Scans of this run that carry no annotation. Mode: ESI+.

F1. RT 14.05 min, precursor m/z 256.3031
m/z,Rel. Int.
251.909,1.00
256.302,0.75
233.903,0.30
76.935,0.23
228.889,0.15
249.867,0.14
228.900,0.14
133.977,0.14
210.156,0.14
226.897,0.13
115.965,0.13
253.907,0.13
225.901,0.11
142.133,0.10
237.027,0.10
249.909,0.10
194.991,0.09
208.008,0.09
212.126,0.09
235.884,0.09
235.896,0.09
193.004,0.09
136.047,0.09
234.911,0.09
112.955,0.09
161.969,0.09
179.096,0.09
107.982,0.08
116.974,0.08
129.080,0.08
133.089,0.08
213.940,0.08
219.080,0.08
235.188,0.08
91.053,0.08
158.973,0.08

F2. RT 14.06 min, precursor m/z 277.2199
m/z,Rel. Int.
149.021,1.00
149.046,0.37
219.054,0.37
228.894,0.33
127.050,0.26
251.916,0.26
149.131,0.26
269.896,0.25
90.977,0.25
173.051,0.18
219.103,0.18
237.894,0.18
106.974,0.17
133.929,0.17
141.054,0.17
119.065,0.17
151.113,0.17
233.950,0.17
163.148,0.16
130.048,0.16
153.093,0.16
179.135,0.16
190.963,0.16
230.879,0.16
270.882,0.16
79.055,0.15
104.966,0.15
105.048,0.15
202.074,0.15
223.926,0.15
227.960,0.15
252.906,0.15
275.149,0.15
154.078,0.15
209.900,0.15
212.981,0.15

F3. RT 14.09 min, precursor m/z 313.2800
m/z,Rel. Int.
251.908,1.00
232.901,0.32
270.082,0.32
301.877,0.30
235.924,0.29
171.989,0.28
279.915,0.28
287.159,0.25
278.171,0.23
290.877,0.23
204.882,0.23
219.872,0.23
249.911,0.23
261.221,0.23
118.983,0.22
221.240,0.22
228.927,0.22
293.956,0.22
221.881,0.21
276.117,0.21
278.215,0.21
288.886,0.21
150.990,0.20
223.041,0.20
231.149,0.20
250.953,0.20
255.234,0.20
257.914,0.20
267.243,0.20
133.970,0.20
181.066,0.20
132.977,0.19
209.878,0.19
232.917,0.19
278.876,0.19
283.938,0.19

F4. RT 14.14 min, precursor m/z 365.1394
m/z,Rel. Int.
365.136,1.00
340.935,0.39
320.883,0.36
227.890,0.30
322.969,0.26
237.882,0.25
230.145,0.24
217.098,0.23
253.123,0.22
358.928,0.22
164.969,0.21
226.900,0.21
238.891,0.21
258.857,0.21
308.875,0.21
161.987,0.21
200.147,0.21
349.954,0.21
209.131,0.20
239.035,0.20
299.888,0.20
311.918,0.20
278.905,0.19
341.919,0.19
361.171,0.19
135.970,0.19
259.116,0.19
326.818,0.19
347.253,0.19
136.975,0.18
205.034,0.18
247.892,0.18
295.078,0.18
300.942,0.18
317.902,0.18
302.260,0.17

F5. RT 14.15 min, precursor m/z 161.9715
m/z,Rel. Int.
150.959,1.00
118.967,0.78
148.967,0.76
105.032,0.52
133.973,0.44
116.975,0.41
135.986,0.28
135.053,0.26
104.044,0.24
135.028,0.23
105.041,0.21
113.962,0.20
105.980,0.19
114.955,0.18
117.953,0.18
117.981,0.18
134.948,0.18
92.969,0.17
130.983,0.14
119.957,0.12
120.982,0.12
115.052,0.11
117.996,0.09
152.970,0.08
87.122,0.06

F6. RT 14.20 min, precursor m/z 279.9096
m/z,Rel. Int.
219.056,1.00
149.025,0.86
254.894,0.36
173.052,0.35
220.060,0.35
171.034,0.35
201.054,0.29
119.081,0.25
92.052,0.25
154.075,0.24
258.902,0.24
207.889,0.23
140.069,0.18
153.065,0.18
218.897,0.17
225.906,0.17
159.077,0.17
173.960,0.17
207.119,0.17
247.217,0.16
95.055,0.15
233.071,0.15
228.897,0.15
260.710,0.15
167.886,0.14
179.108,0.14
243.905,0.14
245.185,0.14
273.866,0.14
277.873,0.14
161.142,0.14
147.079,0.13
203.050,0.13
260.238,0.13
205.069,0.13
147.031,0.12

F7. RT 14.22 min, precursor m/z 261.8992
m/z,Rel. Int.
251.913,1.00
209.899,0.92
256.893,0.73
211.898,0.58
228.903,0.43
115.965,0.38
258.904,0.38
240.021,0.37
247.914,0.37
258.881,0.36
246.902,0.32
177.997,0.27
192.052,0.26
234.260,0.26
247.015,0.25
162.980,0.25
134.966,0.24
148.966,0.24
192.883,0.23
76.942,0.23
206.039,0.23
129.054,0.22
83.928,0.21
116.974,0.21
199.175,0.21
230.893,0.21
231.904,0.21
197.991,0.20
227.898,0.20
240.868,0.20
254.845,0.20
259.890,0.20
107.070,0.20
118.084,0.20
158.900,0.20
158.979,0.20

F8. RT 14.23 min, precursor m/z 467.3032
m/z,Rel. Int.
467.296,1.00
140.070,0.16
352.820,0.12
380.151,0.11
219.035,0.10
408.439,0.10
116.987,0.09
184.003,0.09
196.992,0.09
285.051,0.09
149.011,0.09
239.962,0.09
325.265,0.09
284.787,0.09
121.957,0.08
183.986,0.08
251.911,0.08
398.835,0.08
211.872,0.08
220.940,0.08
350.834,0.08
421.996,0.08
463.828,0.08
121.967,0.08
223.134,0.08
371.832,0.08
420.714,0.08
187.003,0.08
219.006,0.08
240.011,0.08
400.849,0.08
403.852,0.08
409.743,0.08
417.814,0.08
221.011,0.07
235.910,0.07

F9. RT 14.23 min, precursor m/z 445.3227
m/z,Rel. Int.
378.165,1.00
427.301,0.64
216.980,0.52
186.991,0.49
147.068,0.44
214.983,0.42
133.087,0.41
253.077,0.40
149.022,0.38
253.991,0.37
267.051,0.36
238.916,0.34
379.163,0.34
239.999,0.32
165.072,0.29
352.073,0.28
382.841,0.28
352.858,0.27
238.042,0.27
334.910,0.27
425.326,0.27
238.000,0.26
353.839,0.26
166.084,0.25
255.988,0.25
398.786,0.25
234.105,0.24
280.061,0.24
142.129,0.24
167.143,0.24
219.162,0.24
247.302,0.24
317.850,0.24
349.980,0.24
419.807,0.24
217.030,0.23

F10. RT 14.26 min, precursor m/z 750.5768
m/z,Rel. Int.
184.074,1.00
597.925,0.83
140.068,0.77
429.812,0.65
427.773,0.64
449.240,0.59
743.850,0.58
107.102,0.55
748.544,0.55
303.113,0.53
403.138,0.53
483.669,0.53
201.044,0.52
709.413,0.52
180.085,0.50
532.406,0.50
178.124,0.48
676.002,0.48
215.133,0.45
283.172,0.45
293.998,0.45
329.180,0.45
347.972,0.45
677.209,0.45
684.635,0.45
707.603,0.45
250.078,0.44
388.864,0.44
599.608,0.44

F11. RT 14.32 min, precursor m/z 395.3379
m/z,Rel. Int.
351.837,1.00
395.332,0.54
131.001,0.43
328.821,0.37
178.122,0.35
133.087,0.34
347.887,0.32
283.969,0.30
349.894,0.29
347.905,0.28
116.978,0.25
195.122,0.25
370.909,0.25
157.037,0.25
367.826,0.25
168.081,0.23
263.920,0.23
160.987,0.23
349.834,0.23
353.836,0.22
194.970,0.21
149.016,0.21
171.051,0.21
227.103,0.21
218.899,0.20
252.011,0.20
346.845,0.20
235.898,0.19
260.117,0.19
378.826,0.19
378.918,0.19
147.953,0.19
203.179,0.19
205.997,0.19
226.903,0.19
293.232,0.19

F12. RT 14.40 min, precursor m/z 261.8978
m/z,Rel. Int.
256.888,1.00
255.908,0.68
177.957,0.60
246.904,0.58
251.913,0.55
209.902,0.35
220.000,0.31
135.970,0.30
191.891,0.30
220.907,0.26
91.962,0.24
217.987,0.24
116.973,0.24
238.885,0.23
120.082,0.20
181.020,0.20
106.073,0.19
239.040,0.19
125.969,0.18
158.011,0.17
175.983,0.17
132.093,0.17
202.085,0.17
231.887,0.17
148.953,0.16
172.980,0.16
191.006,0.16
227.891,0.16
238.912,0.16
258.903,0.16
92.947,0.16
94.943,0.16
108.095,0.16
204.027,0.16
227.928,0.16
234.902,0.16

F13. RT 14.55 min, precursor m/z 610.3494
m/z,Rel. Int.
337.274,1.00
610.349,0.54
337.305,0.27
607.337,0.17
337.329,0.15
608.389,0.12
301.138,0.12
337.177,0.11
607.304,0.10
308.891,0.09
97.109,0.09
310.276,0.09
384.371,0.09
143.060,0.08
466.872,0.08
105.070,0.08
109.101,0.08
597.301,0.08
174.985,0.08
180.093,0.08
198.951,0.08
341.053,0.08
608.364,0.08
156.043,0.07
595.529,0.07
597.671,0.07
363.035,0.07
608.347,0.07
101.079,0.07
183.057,0.07
275.108,0.07
287.026,0.07
292.132,0.07
328.059,0.07
358.795,0.07
379.338,0.07

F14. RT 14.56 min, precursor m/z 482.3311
m/z,Rel. Int.
341.305,1.00
342.309,0.29
482.327,0.26
216.061,0.13
341.333,0.13
465.386,0.12
162.906,0.11
155.011,0.10
434.774,0.09
421.279,0.09
267.887,0.08
463.080,0.08
360.223,0.07
156.095,0.07
197.132,0.07
227.193,0.07
240.887,0.07
153.023,0.07
191.974,0.07
369.834,0.07
429.310,0.07
430.717,0.07
152.034,0.07
174.892,0.07
217.064,0.07
262.966,0.07
353.845,0.07
357.813,0.07
118.083,0.06
149.026,0.06
229.119,0.06
293.261,0.06
338.404,0.06
382.817,0.06
394.271,0.06
456.825,0.06

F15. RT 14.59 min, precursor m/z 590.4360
m/z,Rel. Int.
573.410,1.00
573.391,0.87
574.407,0.75
301.137,0.74
315.163,0.57
177.112,0.48
574.385,0.40
317.201,0.38
575.399,0.35
315.144,0.32
247.196,0.31
89.062,0.30
367.708,0.29
485.348,0.29
247.207,0.28
140.067,0.25
299.062,0.24
411.330,0.24
508.706,0.24
291.233,0.24
299.194,0.24
317.243,0.24
222.138,0.22
245.094,0.22
575.095,0.21
129.999,0.20
564.093,0.20
169.985,0.19
336.997,0.19
121.066,0.19
133.025,0.19
317.185,0.19
524.688,0.19
467.253,0.18
486.670,0.18
149.035,0.17

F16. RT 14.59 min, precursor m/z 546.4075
m/z,Rel. Int.
546.404,1.00
529.371,0.61
529.388,0.46
291.239,0.21
193.010,0.19
530.378,0.17
177.110,0.16
485.769,0.16
529.408,0.15
173.135,0.13
530.393,0.13
315.170,0.13
283.090,0.12
506.940,0.12
236.934,0.11
166.167,0.11
151.028,0.10
251.193,0.10
316.179,0.10
88.043,0.10
206.228,0.10
239.940,0.10
270.242,0.10
315.113,0.10
192.800,0.10
251.164,0.10
269.177,0.10
301.130,0.10
318.820,0.09
409.173,0.09
206.197,0.09
161.027,0.09
199.156,0.09
255.036,0.09
402.899,0.09
507.912,0.09

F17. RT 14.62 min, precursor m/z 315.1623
m/z,Rel. Int.
251.911,1.00
274.917,0.93
179.190,0.63
259.088,0.63
233.904,0.61
287.937,0.61
153.091,0.59
294.991,0.59
162.993,0.57
97.103,0.55
177.979,0.55
200.866,0.55
139.986,0.54
207.873,0.54
208.081,0.54
273.025,0.54
276.232,0.52
281.105,0.52
133.973,0.50
136.999,0.50
255.232,0.50
298.252,0.50
135.117,0.48
271.068,0.48
272.975,0.48
280.238,0.48
225.036,0.46
271.863,0.46
313.268,0.46
185.040,0.45
198.949,0.45
270.930,0.45
311.931,0.45
276.911,0.43
204.020,0.41
286.005,0.41

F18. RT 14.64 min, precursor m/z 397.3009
m/z,Rel. Int.
351.835,1.00
133.977,0.31
133.088,0.26
349.891,0.23
271.151,0.20
372.916,0.17
374.853,0.16
350.880,0.16
118.976,0.15
140.982,0.15
199.085,0.15
117.960,0.15
134.042,0.15
352.821,0.15
273.906,0.14
349.857,0.14
381.366,0.14
171.099,0.14
245.975,0.14
288.026,0.14
325.903,0.14
137.094,0.13
206.870,0.13
239.907,0.13
327.095,0.13
74.934,0.13
105.074,0.13
200.001,0.13
348.869,0.13
362.910,0.13
395.278,0.13
103.058,0.12
113.059,0.12
240.916,0.12
267.048,0.12
391.767,0.12

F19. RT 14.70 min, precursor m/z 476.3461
m/z,Rel. Int.
306.279,1.00
140.071,0.14
182.152,0.13
427.758,0.12
441.159,0.09
458.142,0.09
407.774,0.09
84.907,0.08
120.091,0.08
121.106,0.08
141.044,0.08
230.050,0.08
235.057,0.08
373.804,0.08
459.010,0.08
118.088,0.08
224.048,0.08
285.816,0.08
426.878,0.08
116.969,0.08
133.973,0.08
208.174,0.08
315.184,0.08
424.184,0.08
441.117,0.08
140.083,0.07
236.870,0.07
256.897,0.07
306.325,0.07
378.072,0.07
428.024,0.07
433.103,0.07
435.751,0.07
266.053,0.07
333.172,0.07
333.659,0.07

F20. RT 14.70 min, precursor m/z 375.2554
m/z,Rel. Int.
375.257,1.00
351.845,0.33
133.978,0.30
327.058,0.26
348.838,0.17
259.231,0.13
140.071,0.12
168.967,0.12
293.269,0.12
334.826,0.12
352.841,0.12
373.159,0.12
225.898,0.11
115.081,0.11
315.165,0.11
331.216,0.11
373.203,0.11
167.984,0.11
207.095,0.11
239.137,0.11
243.919,0.11
85.101,0.10
145.123,0.10
157.102,0.10
239.000,0.10
245.898,0.10
265.071,0.10
303.918,0.10
358.189,0.10
191.186,0.10
195.881,0.10
333.843,0.10
350.834,0.10
309.826,0.09
330.840,0.09
104.966,0.09

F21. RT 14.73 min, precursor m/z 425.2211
m/z,Rel. Int.
425.216,1.00
365.193,0.16
239.150,0.08
97.068,0.05
409.311,0.05
365.223,0.04
314.812,0.04
242.067,0.03
109.074,0.03
131.069,0.03
235.151,0.03
263.140,0.03
313.829,0.03
400.787,0.03
340.825,0.03
387.112,0.03
223.025,0.03
262.167,0.03
422.313,0.03
423.352,0.03
175.975,0.03
259.172,0.03
161.142,0.03
175.131,0.03
187.198,0.03
189.039,0.03
409.253,0.03
176.073,0.03
284.191,0.03
377.858,0.03
390.895,0.03
423.232,0.03
254.291,0.03
296.895,0.03
317.828,0.03
322.809,0.03

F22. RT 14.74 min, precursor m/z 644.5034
m/z,Rel. Int.
644.512,1.00
259.009,0.33
111.045,0.32
260.920,0.32
149.141,0.31
461.293,0.30
140.074,0.29
262.994,0.29
324.015,0.29
337.698,0.29
443.796,0.29
589.150,0.29
505.132,0.28
98.021,0.28
571.058,0.28
131.083,0.27
187.047,0.27
287.200,0.27
397.307,0.27
464.125,0.27
595.420,0.27
600.114,0.27
627.468,0.27
404.945,0.26
477.370,0.26
495.796,0.26
499.680,0.26
307.207,0.25
375.294,0.25
459.266,0.25
483.399,0.25
584.674,0.25
630.009,0.25
207.911,0.24
307.282,0.24
322.012,0.24

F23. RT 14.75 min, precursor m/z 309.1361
m/z,Rel. Int.
309.132,1.00
275.232,0.22
101.063,0.21
218.864,0.20
291.199,0.20
267.919,0.17
260.885,0.16
276.873,0.16
154.123,0.15
278.874,0.15
118.088,0.15
251.098,0.14
110.104,0.14
220.906,0.14
247.969,0.14
247.172,0.13
191.186,0.13
298.898,0.13
219.906,0.13
242.899,0.13
139.118,0.12
149.020,0.12
242.880,0.12
245.082,0.12
290.883,0.12
307.159,0.12
216.926,0.12
276.899,0.12
172.118,0.11
165.131,0.11
167.894,0.11
220.883,0.11
237.212,0.11
273.235,0.11
283.105,0.11
286.886,0.11

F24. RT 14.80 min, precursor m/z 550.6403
m/z,Rel. Int.
298.344,1.00
184.068,0.39
399.070,0.37
399.094,0.32
208.914,0.31
243.155,0.26
399.109,0.26
548.413,0.23
186.091,0.22
130.075,0.22
178.118,0.22
196.025,0.22
306.287,0.22
102.068,0.20
104.108,0.20
178.883,0.20
191.059,0.20
228.108,0.20
268.140,0.20
539.679,0.20
381.853,0.20
417.110,0.20
470.412,0.20
186.959,0.19
239.990,0.19
472.885,0.19
207.115,0.18
225.050,0.18
241.908,0.18
246.917,0.18
299.356,0.18
310.303,0.18
399.798,0.18
400.107,0.18
445.180,0.18
454.280,0.18

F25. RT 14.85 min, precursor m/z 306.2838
m/z,Rel. Int.
149.024,1.00
111.118,0.13
167.034,0.12
121.028,0.11
150.029,0.07

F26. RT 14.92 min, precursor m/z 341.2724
m/z,Rel. Int.
341.269,1.00
339.290,0.06
339.341,0.05
339.280,0.05
152.015,0.04
301.157,0.04
135.981,0.03
151.141,0.03
329.219,0.03
302.146,0.03
305.144,0.03
206.166,0.03
86.059,0.03
149.134,0.03
151.053,0.03
192.874,0.03
326.323,0.03
240.092,0.03
326.063,0.03
215.061,0.02
252.120,0.02
139.074,0.02
256.900,0.02
311.293,0.02
327.203,0.02
85.949,0.02
291.235,0.02
327.178,0.02
339.255,0.02
339.317,0.02
148.960,0.02
109.101,0.02
193.006,0.02
247.114,0.02
324.332,0.02
249.887,0.02

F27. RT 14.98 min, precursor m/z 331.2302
m/z,Rel. Int.
91.063,1.00
84.084,0.95
179.106,0.95
99.044,0.92
329.047,0.87
96.996,0.84
106.072,0.84
145.064,0.84
312.266,0.84
295.309,0.82
107.083,0.79
171.119,0.79
175.018,0.79
203.122,0.79
243.907,0.79
277.179,0.79
288.936,0.79
329.255,0.79
156.070,0.76
218.075,0.76
294.245,0.76
187.143,0.74
270.079,0.74
329.164,0.74
86.095,0.71
312.218,0.71
313.225,0.71
232.212,0.68
241.194,0.68
283.216,0.68
137.063,0.66
295.254,0.66
123.116,0.61
145.109,0.61
190.163,0.58
257.917,0.58

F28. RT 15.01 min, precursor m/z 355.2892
m/z,Rel. Int.
355.287,1.00
161.134,0.25
103.075,0.14
151.143,0.14
353.300,0.12
81.072,0.11
179.180,0.10
95.086,0.10
147.113,0.10
79.056,0.08
105.089,0.08
199.119,0.08
277.215,0.08
123.116,0.08
172.023,0.08
206.067,0.08
108.020,0.08
257.155,0.08
180.187,0.07
122.084,0.07
132.082,0.07
314.133,0.07
332.042,0.07
152.034,0.07
163.113,0.07
173.135,0.07
175.152,0.07
196.179,0.07
206.204,0.07
300.069,0.07
302.220,0.07
312.234,0.07
101.096,0.07
118.064,0.07
173.101,0.07
211.153,0.07

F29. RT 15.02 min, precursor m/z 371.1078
m/z,Rel. Int.
368.427,1.00
369.430,0.90
263.236,0.75
245.224,0.30
368.409,0.30
137.136,0.26
337.281,0.25
227.131,0.25
133.087,0.23
247.250,0.17
160.063,0.16
369.273,0.16
175.105,0.16
246.023,0.16
105.067,0.15
312.136,0.14
189.172,0.14
91.055,0.13
172.051,0.13
121.067,0.13
143.069,0.13
147.118,0.13
161.127,0.13
228.133,0.13
103.054,0.12
179.161,0.12
194.963,0.12
198.150,0.12
220.872,0.12
219.913,0.12
223.208,0.12
283.262,0.12
123.126,0.12
155.089,0.12
369.372,0.12
106.067,0.11

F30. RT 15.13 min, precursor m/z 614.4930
m/z,Rel. Int.
614.491,1.00
415.262,0.55
89.060,0.17
133.086,0.13
177.119,0.12
597.446,0.11
177.114,0.11
597.455,0.10
597.480,0.09
435.214,0.09
177.123,0.08
177.110,0.07
233.178,0.07
612.321,0.07
598.460,0.06
327.220,0.06
337.287,0.06
199.134,0.06
611.349,0.06
283.169,0.06
417.261,0.05
581.141,0.05
299.729,0.05
416.252,0.05
450.120,0.05
297.088,0.05
315.318,0.05
325.267,0.05
257.025,0.05
276.110,0.05
300.281,0.05
480.804,0.05
107.075,0.05
157.012,0.05
169.184,0.05
178.142,0.05

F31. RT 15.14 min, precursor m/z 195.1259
m/z,Rel. Int.
135.045,1.00
107.050,0.36
136.048,0.22
134.065,0.09
160.112,0.08
107.070,0.07
150.020,0.07
95.056,0.06
77.037,0.06
78.043,0.06
134.101,0.05
180.041,0.05
176.073,0.05
135.019,0.05
165.019,0.05

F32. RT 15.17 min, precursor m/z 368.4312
m/z,Rel. Int.
368.428,1.00
227.131,0.03
261.157,0.02
281.197,0.02
339.235,0.02
103.055,0.02
179.104,0.02
241.974,0.02
336.253,0.02
127.148,0.02
199.210,0.02
172.116,0.01
332.173,0.01
352.214,0.01
344.153,0.01
142.939,0.01
307.228,0.01
322.229,0.01
180.083,0.01
342.967,0.01
85.101,0.01
287.200,0.01
349.839,0.01
321.169,0.01
111.119,0.01
219.940,0.01
357.075,0.01
84.060,0.01
165.087,0.01
231.911,0.01
255.924,0.01
348.818,0.01
344.267,0.01
348.089,0.01
352.315,0.01

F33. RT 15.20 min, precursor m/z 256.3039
m/z,Rel. Int.
256.302,1.00
241.118,0.10
145.176,0.08
144.172,0.08
214.974,0.05
212.107,0.05
97.099,0.04
119.963,0.04
208.037,0.04
223.002,0.04
240.116,0.04
249.967,0.04
133.087,0.04
145.085,0.04
188.024,0.04
156.083,0.04
187.112,0.04
189.153,0.04
194.096,0.04
219.089,0.04
89.063,0.03
151.100,0.03
210.131,0.03
163.144,0.03
240.199,0.03
87.049,0.03
167.082,0.03
238.815,0.02
184.088,0.02
222.116,0.02
167.072,0.02
239.023,0.02
146.819,0.02
223.038,0.02

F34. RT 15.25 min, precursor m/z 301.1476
m/z,Rel. Int.
113.059,1.00
283.268,0.35
95.085,0.24
111.120,0.24
142.081,0.24
151.036,0.23
236.882,0.22
117.107,0.21
259.019,0.21
283.180,0.21
147.081,0.20
274.925,0.19
136.056,0.19
242.916,0.19
211.175,0.18
238.205,0.18
243.061,0.18
255.148,0.18
89.060,0.17
251.207,0.17
91.055,0.17
176.085,0.17
198.066,0.16
281.305,0.16
93.977,0.15
257.184,0.15
266.221,0.15
217.111,0.15
284.054,0.15
249.906,0.14
209.091,0.13
247.119,0.13
258.194,0.13
284.126,0.13
248.908,0.13
285.139,0.13

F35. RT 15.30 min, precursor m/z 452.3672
m/z,Rel. Int.
239.149,1.00
407.334,0.52
407.349,0.47
199.135,0.30
408.350,0.25
435.370,0.23
408.327,0.18
257.259,0.17
301.275,0.17
177.117,0.16
273.172,0.16
441.114,0.16
89.057,0.15
187.147,0.15
384.157,0.14
310.991,0.14
452.365,0.14
255.175,0.13
101.059,0.13
303.955,0.13
310.966,0.13
317.223,0.12
177.106,0.12
179.083,0.12
346.212,0.12
151.090,0.12
188.085,0.12
221.133,0.12
398.217,0.12
129.054,0.11
450.345,0.11
241.219,0.11
253.086,0.11
298.340,0.11
343.092,0.11
416.326,0.11

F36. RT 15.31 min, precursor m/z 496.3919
m/z,Rel. Int.
494.567,1.00
494.582,1.00
283.181,0.91
494.591,0.86
199.134,0.72
399.790,0.51
89.071,0.38
496.394,0.31
451.378,0.26
410.689,0.25
237.004,0.24
494.539,0.24
261.892,0.23
316.809,0.22
98.104,0.22
226.218,0.21
319.796,0.21
246.169,0.20
267.206,0.20
407.428,0.20
464.223,0.20
237.150,0.19
327.192,0.19
361.217,0.19
421.842,0.19
452.373,0.19
477.464,0.19
479.396,0.19
117.107,0.19
257.253,0.19
343.160,0.19
346.250,0.19
375.211,0.19
419.261,0.19
159.102,0.18
225.025,0.18

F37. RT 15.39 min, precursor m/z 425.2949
m/z,Rel. Int.
425.293,1.00
149.023,0.33
407.339,0.11
239.150,0.08
151.012,0.07
172.037,0.07
149.038,0.06
423.267,0.06
423.220,0.05
115.037,0.05
133.087,0.05
187.087,0.05
247.100,0.05
301.160,0.05
409.284,0.05
114.114,0.04
398.077,0.04
85.069,0.04
139.045,0.04
105.034,0.04
179.180,0.04
187.147,0.04
202.035,0.04
205.119,0.04
221.138,0.04
331.838,0.04
389.287,0.04
86.096,0.04
123.939,0.04
137.009,0.04
154.110,0.04
181.086,0.04
203.985,0.04
295.238,0.04
373.419,0.04
162.908,0.04

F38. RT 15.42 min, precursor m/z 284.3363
m/z,Rel. Int.
147.091,1.00
257.052,0.74
81.071,0.72
122.065,0.72
153.124,0.68
182.093,0.68
136.040,0.64
219.874,0.64
144.057,0.62
140.165,0.60
217.100,0.60
95.086,0.58
183.125,0.58
123.114,0.57
114.101,0.55
183.105,0.55
230.902,0.55
263.933,0.55
105.070,0.53
173.141,0.53
213.184,0.53
142.085,0.51
148.960,0.51
155.088,0.49
252.077,0.49
129.070,0.47
137.097,0.47
173.097,0.47
261.900,0.47
187.116,0.45
256.971,0.45
265.178,0.45
267.268,0.45
172.172,0.43
184.063,0.43
184.951,0.43

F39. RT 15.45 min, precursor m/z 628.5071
m/z,Rel. Int.
416.254,1.00
415.252,0.97
133.087,0.56
461.075,0.44
361.146,0.42
89.070,0.40
431.087,0.37
148.984,0.31
275.156,0.31
611.468,0.29
337.278,0.29
611.492,0.28
360.159,0.27
252.164,0.27
243.152,0.26
285.141,0.26
140.069,0.25
299.070,0.25
464.411,0.25
618.413,0.24
377.331,0.24
417.282,0.24
591.356,0.23
167.062,0.22
201.116,0.22
360.104,0.22
372.202,0.22
522.149,0.22
545.359,0.22
219.137,0.22
189.161,0.21
339.196,0.21
410.304,0.21
561.097,0.21
215.021,0.20
355.067,0.20

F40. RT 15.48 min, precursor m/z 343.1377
m/z,Rel. Int.
301.141,1.00
327.056,0.96
111.080,0.53
341.274,0.47
191.175,0.46
253.883,0.46
313.035,0.45
240.287,0.43
314.130,0.43
88.079,0.42
181.121,0.42
109.101,0.41
140.060,0.41
152.066,0.41
158.046,0.41
83.051,0.39
107.088,0.39
158.979,0.39
324.192,0.39
277.885,0.38
341.206,0.38
207.018,0.36
207.073,0.36
209.138,0.36
139.058,0.35
227.036,0.35
141.073,0.34
153.029,0.34
169.081,0.34
308.986,0.34
335.902,0.34
199.149,0.32
240.158,0.32
255.966,0.32
336.045,0.32
157.108,0.31
